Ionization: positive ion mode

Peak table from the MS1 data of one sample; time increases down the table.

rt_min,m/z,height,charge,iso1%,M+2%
0.04,236.944,9.3e0,-,-,-
0.06,158.001,7.6e0,-,-,-
0.08,102.094,6.1e0,-,-,-
0.08,126.954,5.1e0,-,-,-
0.08,137.972,4.1e0,-,-,-
0.08,100.510,4.1e0,-,-,-
0.09,163.937,4.1e0,-,-,-
0.10,142.964,1.5e1,-,-,-
0.12,111.029,6.1e0,-,-,-
0.14,139.966,1.7e1,-,-,-
0.14,159.966,1.1e1,-,-,-
0.15,140.960,4.3e0,-,-,-
0.16,117.936,1.6e1,-,-,-
0.16,114.971,1.3e1,-,-,-
0.16,184.983,8.3e0,-,-,-
0.16,116.975,5.6e0,-,-,-
0.16,151.946,5.1e0,-,-,-
0.17,101.965,3.0e0,-,-,-
0.18,111.022,7.1e0,-,-,-
0.19,195.911,6.1e0,-,-,-
0.19,112.959,9.0e0,-,-,-
0.20,139.019,4.1e0,-,-,-
0.20,161.947,3.0e0,-,-,-
0.21,158.003,9.5e0,-,-,-
0.21,101.048,5.1e0,-,-,-
0.24,258.894,9.4e0,-,-,-
0.25,118.943,1.6e1,-,-,-
0.25,303.892,8.5e0,-,-,-
0.27,135.949,8.1e0,-,-,-
0.27,115.956,5.1e0,-,-,-
0.28,112.962,9.7e0,-,-,-
0.28,158.008,7.1e0,-,-,-
0.30,281.048,4.1e0,-,-,-
0.30,195.915,7.1e0,-,-,-
0.30,149.956,5.1e0,-,-,-
0.31,102.014,6.1e0,-,-,-
0.31,129.960,4.1e0,-,-,-
0.31,146.954,3.0e0,-,-,-
0.33,142.964,1.6e1,-,-,-
0.36,143.960,2.6e1,-,-,-
0.36,118.947,8.7e0,-,-,-
0.38,102.095,5.1e0,-,-,-
0.39,145.940,2.4e1,-,-,-
0.41,186.959,2.5e1,-,-,-
0.41,135.943,9.1e0,-,-,-
0.43,391.280,3.0e0,-,-,-
0.44,111.024,6.1e0,-,-,-
0.45,179.071,3.0e0,-,-,-
0.46,142.966,1.2e1,-,-,-
0.46,114.974,9.1e0,-,-,-
0.47,185.992,4.9e0,-,-,-
0.48,135.948,1.1e1,-,-,-
0.50,130.007,4.1e0,-,-,-
0.51,241.889,1.1e1,-,-,-
0.52,118.944,8.1e0,-,-,-
0.52,107.953,7.7e0,-,-,-
0.52,117.935,1.8e1,-,-,-
0.52,142.961,1.4e1,-,-,-
0.52,140.958,4.1e0,-,-,-
0.54,157.997,9.1e0,-,-,-
0.54,102.014,5.1e0,-,-,-
0.54,146.948,3.0e0,-,-,-
0.54,223.069,2.0e0,-,-,-
0.55,263.857,7.8e0,-,-,-
0.55,100.511,5.1e0,-,-,-
0.56,159.964,9.1e0,-,-,-
0.56,156.966,7.1e0,-,-,-
0.57,155.001,1.1e1,-,-,-
0.57,135.943,9.1e0,-,-,-
0.57,118.946,1.4e1,-,-,-
0.57,112.961,1.0e1,-,-,-
0.58,223.061,3.0e0,-,-,-
0.61,185.990,5.1e0,-,-,-
0.63,101.964,7.1e0,-,-,-
0.63,102.089,5.1e0,-,-,-
0.64,100.935,5.1e0,-,-,-
0.65,143.965,2.6e1,-,-,-
0.67,186.959,2.2e1,-,-,-
0.67,145.934,2.1e1,-,-,-
0.68,146.168,3.1e1,-,-,-
0.69,102.021,8.1e0,-,-,-
0.70,756.846,3.2e1,-,-,-
0.70,753.856,2.1e1,-,-,-
0.70,469.920,6.4e0,-,-,-
0.71,110.267,3.0e1,-,-,-
0.71,215.917,2.8e1,-,-,-
0.71,327.901,2.5e1,-,-,-
0.71,712.785,1.6e1,-,-,-
0.71,110.309,9.1e0,-,-,-
0.71,329.902,7.1e0,-,-,-
0.72,301.903,2.7e1,-,-,-
0.72,297.947,2.0e1,-,-,-
0.72,682.824,1.5e1,-,-,-
0.72,308.890,1.2e1,-,-,-
0.74,105.005,3.2e1,-,-,-
0.78,846.630,3.6e1,-,-,-
0.78,1556.257,3.5e1,-,-,-
0.85,120.065,2.6e1,-,-,-
0.86,145.055,1.3e1,-,-,-
0.88,543.129,1.9e1,-,-,-
0.89,348.765,1.5e1,-,-,-
0.93,225.020,2.6e1,-,-,-
0.94,360.153,3.4e1,-,-,-
0.94,475.177,2.9e1,-,-,-
0.94,115.043,2.7e1,-,-,-
0.94,462.181,2.4e1,-,-,-
0.95,115.039,2.7e1,-,-,-
0.95,204.089,2.3e1,-,-,-
0.96,134.044,3.7e1,-,-,-
0.96,1080.271,3.5e1,-,-,-
0.96,136.065,3.4e1,-,-,-
0.96,133.063,2.2e1,-,-,-
0.96,354.121,2.1e1,-,-,-
0.97,673.190,2.8e1,-,-,-
0.98,435.017,1.3e1,-,-,-
0.99,494.018,1.6e1,-,-,-
0.99,487.040,1.3e1,-,-,-
1.00,265.019,2.8e1,-,-,-
1.00,433.022,2.2e1,-,-,-
1.00,463.071,2.0e1,-,-,-
1.00,113.966,1.6e1,-,-,-
1.00,520.001,5.1e0,-,-,-
1.01,531.060,3.1e1,-,-,-
1.01,476.170,2.3e1,-,-,-
1.01,519.014,1.3e1,-,-,-
1.01,431.949,9.1e0,-,-,-
1.03,109.033,6.1e0,-,-,-
1.05,143.960,1.3e1,-,-,-
1.06,395.002,1.0e1,-,-,-
1.06,105.109,7.1e0,-,-,-
1.06,114.976,6.1e0,-,-,-
1.07,421.854,6.1e0,-,-,-
1.07,115.043,1.2e1,-,-,-
1.08,233.991,7.1e0,-,-,-
1.08,101.027,6.1e0,-,-,-
1.09,159.942,1.2e1,-,-,-
1.10,277.033,3.5e1,-,-,-
1.10,141.960,2.4e1,-,-,-
1.10,324.967,1.2e1,-,-,-
1.10,163.056,4.3e0,-,-,-
1.11,138.053,2.3e1,-,-,-
1.11,333.975,1.4e1,-,-,-
1.11,476.159,8.1e0,-,-,-
1.11,530.042,7.1e0,-,-,-
1.12,157.013,1.9e1,-,-,-
1.12,129.019,6.7e0,-,-,-
1.14,105.113,5.1e0,-,-,-
1.15,325.049,2.6e1,-,-,-
1.15,276.124,2.4e1,-,-,-
1.15,138.056,9.1e0,-,-,-
1.15,219.101,6.1e0,-,-,-
1.16,215.972,8.1e0,-,-,-
1.16,186.962,4.1e0,-,-,-
1.16,130.093,3.0e0,-,-,-
1.17,110.012,5.1e0,-,-,-
1.17,227.980,4.1e0,-,-,-
1.17,269.019,4.1e0,-,-,-
1.18,115.040,1.2e1,-,-,-
1.18,113.965,2.9e1,-,-,-
1.18,145.049,6.1e0,-,-,-
1.19,129.023,1.3e1,-,-,-
1.20,102.092,7.1e0,-,-,-
1.20,101.020,6.1e0,-,-,-
1.21,275.991,2.0e1,-,-,-
1.21,186.967,6.1e0,-,-,-
1.21,475.860,2.0e0,-,-,-
1.23,128.956,2.8e1,-,-,-
1.23,130.968,2.0e1,-,-,-
1.23,143.957,1.3e1,-,-,-
1.23,105.109,3.0e0,-,-,-
1.23,143.962,1.6e1,-,-,-
1.23,174.083,6.1e0,-,-,-
1.23,101.965,3.0e0,-,-,-
1.24,184.078,4.1e0,-,-,-
1.24,349.079,3.0e0,-,-,-
1.25,130.972,2.3e1,-,-,-
1.26,152.060,1.9e1,-,-,-
1.27,126.955,5.1e0,-,-,-
1.28,102.088,6.1e0,-,-,-
1.28,173.962,6.1e0,-,-,-
1.28,154.997,5.1e0,-,-,-
1.29,101.026,1.5e1,-,-,-
1.29,129.016,1.1e1,-,-,-
1.29,115.046,1.0e1,-,-,-
1.29,109.030,5.1e0,-,-,-
1.30,136.062,3.2e1,-,-,-
1.30,112.055,2.3e1,-,-,-
1.31,308.104,2.0e1,-,-,-
1.31,114.972,1.0e1,-,-,-
1.31,447.997,6.1e0,-,-,-
1.31,303.994,4.1e0,-,-,-
1.32,148.062,1.6e1,-,-,-
1.33,124.043,1.5e1,-,-,-
1.33,451.059,1.4e1,-,-,-
1.34,113.969,2.4e1,-,-,-
1.34,143.040,1.6e1,-,-,-
1.35,335.068,3.0e0,-,-,-
1.36,189.038,1.7e1,-,-,-
1.36,115.038,8.6e0,-,-,-
1.36,348.969,6.1e0,-,-,-
1.37,145.932,6.5e0,-,-,-
1.39,158.966,3.6e1,-,-,-
1.39,148.059,1.8e1,-,-,-
1.39,361.979,1.1e1,-,-,-
1.39,186.969,9.1e0,-,-,-
1.39,257.943,6.1e0,-,-,-
1.39,117.935,6.1e0,-,-,-
1.39,118.953,3.0e0,-,-,-
1.40,195.930,5.1e0,-,-,-
1.40,191.021,1.5e1,-,-,-
1.41,373.965,9.1e0,-,-,-
1.42,286.976,1.5e1,-,-,-
1.42,261.058,1.5e1,-,-,-
1.42,209.030,6.1e0,-,-,-
1.43,273.947,1.4e1,-,-,-
1.44,128.954,2.8e1,-,-,-
1.45,263.023,1.0e1,-,-,-
1.45,134.041,7.1e0,-,-,-
1.45,304.954,4.4e0,-,-,-
1.46,125.027,3.0e1,-,-,-
1.46,461.987,2.3e1,-,-,-
1.46,320.154,1.7e1,-,-,-
1.46,143.964,1.5e1,-,-,-
1.47,673.186,3.1e1,-,-,-
1.47,485.024,1.1e1,-,-,-
1.48,141.018,3.1e1,-,-,-
1.48,104.105,1.1e1,-,-,-
1.48,589.081,8.1e0,-,-,-
1.49,406.150,3.4e1,-,-,-
1.49,201.958,3.0e1,-,-,-
1.49,682.915,2.6e1,-,-,-
1.49,322.588,2.4e1,-,-,-
1.49,148.057,1.2e1,-,-,-
1.49,101.024,3.0e0,-,-,-
1.50,348.079,2.7e1,-,-,-
1.50,278.574,7.8e0,-,-,-
1.50,443.960,7.1e0,-,-,-
1.51,392.960,6.2e0,-,-,-
1.51,451.993,2.2e1,-,-,-
1.51,346.129,2.1e1,-,-,-
1.51,102.090,9.7e0,-,-,-
1.52,589.865,1.2e1,-,-,-
1.54,185.004,1.0e1,-,-,-
1.54,148.060,7.1e0,-,-,-
1.55,186.956,1.3e1,-,-,-
1.55,114.976,1.2e1,-,-,-
1.55,115.043,6.7e0,-,-,-
1.55,538.138,4.1e0,-,-,-
1.56,332.138,1.5e1,-,-,-
1.56,100.953,4.1e0,-,-,-
1.57,112.967,8.1e0,-,-,-
1.58,289.974,9.1e0,-,-,-
1.58,117.937,8.1e0,-,-,-
1.59,170.084,2.1e1,-,-,-
1.59,115.960,4.1e0,-,-,-
1.61,228.971,2.2e1,-,-,-
1.61,156.959,7.1e0,-,-,-
1.62,206.010,7.7e0,-,-,-
1.63,128.955,3.1e1,-,-,-
1.65,115.963,6.1e0,-,-,-
1.65,515.011,2.0e0,-,-,-
1.66,348.063,6.1e0,-,-,-
1.67,186.961,1.5e1,-,-,-
1.67,129.013,6.1e0,-,-,-
1.67,131.963,3.0e0,-,-,-
1.68,139.005,1.1e1,-,-,-
1.68,223.067,7.1e0,-,-,-
1.69,143.960,2.0e1,-,-,-
1.69,323.586,5.1e0,-,-,-
1.70,155.013,8.1e0,-,-,-
1.70,224.083,6.1e0,-,-,-
1.71,130.968,3.3e1,-,-,-
1.71,128.952,2.7e1,-,-,-
1.72,229.158,9.1e0,-,-,-
1.73,322.586,2.4e1,-,-,-
1.73,305.988,8.9e0,-,-,-
1.73,130.051,2.9e1,-,-,-
1.73,323.085,2.1e1,-,-,-
1.73,118.943,7.1e0,-,-,-
1.73,156.972,7.1e0,-,-,-
1.73,115.044,4.1e0,-,-,-
1.74,322.592,3.1e1,-,-,-
1.74,159.971,7.1e0,-,-,-
1.74,115.965,6.1e0,-,-,-
1.74,516.135,4.1e0,-,-,-
1.74,335.952,3.0e0,-,-,-
1.75,332.141,1.5e1,-,-,-
1.75,538.121,1.4e1,-,-,-
1.75,148.061,1.2e1,-,-,-
1.75,644.141,6.1e0,-,-,-
1.75,201.004,3.0e0,-,-,-
1.76,145.961,1.2e1,-,-,-
1.76,290.576,6.1e0,-,-,-
1.76,348.058,6.1e0,-,-,-
1.77,102.092,1.0e1,-,-,-
1.77,138.973,3.0e0,-,-,-
1.78,163.942,6.1e0,-,-,-
1.78,197.919,5.1e0,-,-,-
1.80,126.950,9.1e0,-,-,-
1.80,364.070,5.1e0,-,-,-
1.81,643.173,2.2e1,-,-,-
1.82,323.094,2.0e1,-,-,-
1.82,112.968,8.1e0,-,-,-
1.83,130.972,3.0e1,-,-,-
1.84,217.117,4.1e0,-,-,-
1.86,145.010,9.1e0,-,-,-
1.86,306.073,6.1e0,-,-,-
1.87,275.566,2.5e1,-,-,-
1.87,205.035,2.5e1,-,-,-
1.87,149.021,3.0e0,-,-,-
1.88,275.017,2.5e1,-,-,-
1.88,199.951,1.4e1,-,-,-
1.88,668.069,1.3e1,-,-,-
1.88,186.124,2.0e0,-,-,-
1.89,299.073,1.5e1,-,-,-
1.89,353.021,8.1e0,-,-,-
1.89,540.120,4.1e0,-,-,-
1.89,148.048,7.1e0,-,-,-
1.89,359.992,5.1e0,-,-,-
1.90,241.159,2.9e1,-,-,-
1.90,409.094,9.1e0,-,-,-
1.91,117.944,9.1e0,-,-,-
1.91,114.968,8.1e0,-,-,-
1.91,115.967,6.5e0,-,-,-
1.92,189.127,1.7e1,-,-,-
1.93,113.965,3.3e1,-,-,-
1.93,169.020,2.7e1,-,-,-
1.94,205.037,3.1e1,-,-,-
1.94,195.921,5.1e0,-,-,-
1.94,185.955,3.1e0,-,-,-
1.95,306.150,3.0e0,-,-,-
1.97,449.219,1.1e1,-,-,-
1.97,474.207,3.0e0,-,-,-
1.98,121.066,3.2e1,-,-,-
1.99,137.069,1.3e1,-,-,-
1.99,175.109,3.0e0,-,-,-
2.00,223.069,4.2e0,-,-,-
2.00,100.512,4.1e0,-,-,-
2.00,175.119,3.0e0,-,-,-
2.00,229.155,2.5e1,-,-,-
2.00,143.958,1.2e1,-,-,-
2.02,182.086,7.1e0,-,-,-
2.02,431.175,3.0e0,-,-,-
2.03,111.019,1.0e1,-,-,-
2.05,484.118,5.4e0,-,-,-
2.05,613.148,4.1e0,-,-,-
2.07,159.961,7.1e0,-,-,-
2.11,700.115,5.1e0,-,-,-
2.11,187.990,2.0e0,-,-,-
2.12,111.022,1.8e1,-,-,-
2.12,131.972,5.1e0,-,-,-
2.14,145.933,1.3e1,-,-,-
2.14,117.935,8.1e0,-,-,-
2.15,158.010,1.4e1,-,-,-
2.15,115.967,1.1e1,-,-,-
2.15,169.011,5.1e0,-,-,-
2.15,208.958,3.0e0,-,-,-
2.16,112.958,9.1e0,-,-,-
2.16,102.092,1.3e1,-,-,-
2.17,120.078,3.0e0,-,-,-
2.18,186.962,3.1e1,-,-,-
2.20,114.974,1.8e1,-,-,-
2.20,143.964,1.0e1,-,-,-
2.21,143.955,1.2e1,-,-,-
2.21,102.089,9.1e0,-,-,-
2.21,171.154,4.1e0,-,-,-
2.22,114.970,1.5e1,-,-,-
2.23,137.064,4.1e0,-,-,-
2.23,147.064,2.0e0,-,-,-
2.24,112.013,6.1e0,-,-,-
2.27,177.105,5.2e0,-,-,-
2.28,166.086,8.1e0,-,-,-
2.28,110.025,6.1e0,-,-,-
2.28,236.946,6.1e0,-,-,-
2.29,139.992,5.1e0,-,-,-
2.30,158.006,1.5e1,-,-,-
2.31,130.044,5.1e0,-,-,-
2.32,111.021,2.0e1,-,-,-
2.33,388.232,1.1e1,-,-,-
2.33,185.986,3.0e0,-,-,-
2.34,283.137,2.2e1,-,-,-
2.34,143.043,5.1e0,-,-,-
2.35,354.020,4.1e0,-,-,-
2.35,100.009,2.0e0,-,-,-
2.36,100.506,8.1e0,-,-,-
2.36,288.201,3.0e0,-,-,-
2.37,374.110,3.2e1,-,-,-
2.37,156.966,6.9e0,-,-,-
2.38,139.026,6.1e0,-,-,-
2.39,143.964,6.1e0,-,-,-
2.40,145.933,1.1e1,-,-,-
2.40,322.089,5.1e0,-,-,-
2.40,337.074,4.1e0,-,-,-
2.40,143.073,2.0e0,-,-,-
2.40,124.953,2.0e0,-,-,-
2.41,153.024,3.0e0,-,-,-
2.42,321.100,1.8e1,-,-,-
2.42,115.964,1.2e1,-,-,-
2.42,159.958,5.1e0,-,-,-
2.42,244.089,3.1e0,-,-,-
